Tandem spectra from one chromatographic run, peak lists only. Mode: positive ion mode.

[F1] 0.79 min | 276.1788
84.0807|334
85.0284|753
87.0442|423
95.0493|341
130.1219|475
140.1068|522
142.0873|301
158.1179|1000
181.0863|350
186.1121|340
187.0967|926
217.1077|733
230.1375|436
246.2204|298
258.1114|323
260.0916|709

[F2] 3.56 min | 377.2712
81.0700|550
83.0493|335
93.0699|848
95.0492|334
95.0855|874
99.0440|741
105.0700|522
107.0855|891
109.0648|741
109.1012|1000
111.0804|381
119.0855|750
121.1012|695
123.0803|600
125.0960|790
127.0753|463
127.1117|645
131.0856|377
133.1011|741
135.0803|548
137.0961|389
145.1012|771
147.1167|599
149.0962|583
151.1119|362
157.1012|384
159.1169|484
161.0960|359
161.1324|324
163.1117|480
165.1275|324
171.1170|581
173.1326|455
185.1324|393
189.1273|584
203.1433|336

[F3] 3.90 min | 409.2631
81.0701|46
83.0494|36
85.0649|65
93.0700|72
95.0492|55
95.0856|64
99.0440|103
105.0699|40
107.0856|85
109.0649|93
109.1012|50
111.0803|62
119.0856|48
121.0649|42
121.1011|42
123.0803|75
125.0596|38
125.0962|96
127.1118|40
133.1014|51
135.0805|62
137.0962|64
145.1011|35
147.0803|44
149.0962|60
151.1120|35
153.0909|47
155.1068|48
161.0960|46
163.1116|59
165.0911|53
189.1272|34
205.1229|39
391.2049|59
391.2542|50
409.2569|1000

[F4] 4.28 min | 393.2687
81.0701|371
83.0494|328
93.0699|561
95.0493|322
95.0854|387
99.0440|541
105.0698|353
107.0855|609
109.0648|633
109.1011|331
111.0803|340
119.0854|397
121.0647|285
121.1011|552
123.0805|563
125.0961|625
127.0752|301
127.1117|585
133.1013|406
135.0804|504
137.0960|299
145.1010|406
147.1169|375
149.0962|440
153.0912|284
155.1068|337
159.1167|323
161.0961|352
163.1116|427
189.1274|331
205.1224|500
349.2340|343
357.2429|313
375.2134|280
375.2558|357
393.2640|1000

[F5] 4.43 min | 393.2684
81.0700|321
83.0493|355
85.0649|262
93.0699|386
95.0491|300
95.0855|388
97.0647|249
99.0441|572
105.0698|324
107.0855|623
109.0648|498
109.1013|260
111.0805|252
119.0855|347
121.1012|374
123.0803|538
125.0961|697
127.1116|714
131.0855|222
133.1013|319
135.0803|388
139.0753|253
145.1010|316
147.1167|334
149.0960|428
155.1065|316
159.1167|237
161.0959|236
163.1117|407
165.1275|224
187.1120|328
189.1273|289
205.1222|605
349.2354|290
375.2559|364
393.2639|1000

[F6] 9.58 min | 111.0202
78.9989|22
83.0605|22
88.0042|1000
93.0699|52
97.0095|643
106.0148|23

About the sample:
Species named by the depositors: Homo sapiens
MS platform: Q Exactive
Study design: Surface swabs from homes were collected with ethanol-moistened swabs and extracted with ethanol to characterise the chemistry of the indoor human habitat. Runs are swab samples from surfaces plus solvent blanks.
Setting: house
Extract: ethanol
Material: surface swab
Study: Homechem LCMS data
Tags: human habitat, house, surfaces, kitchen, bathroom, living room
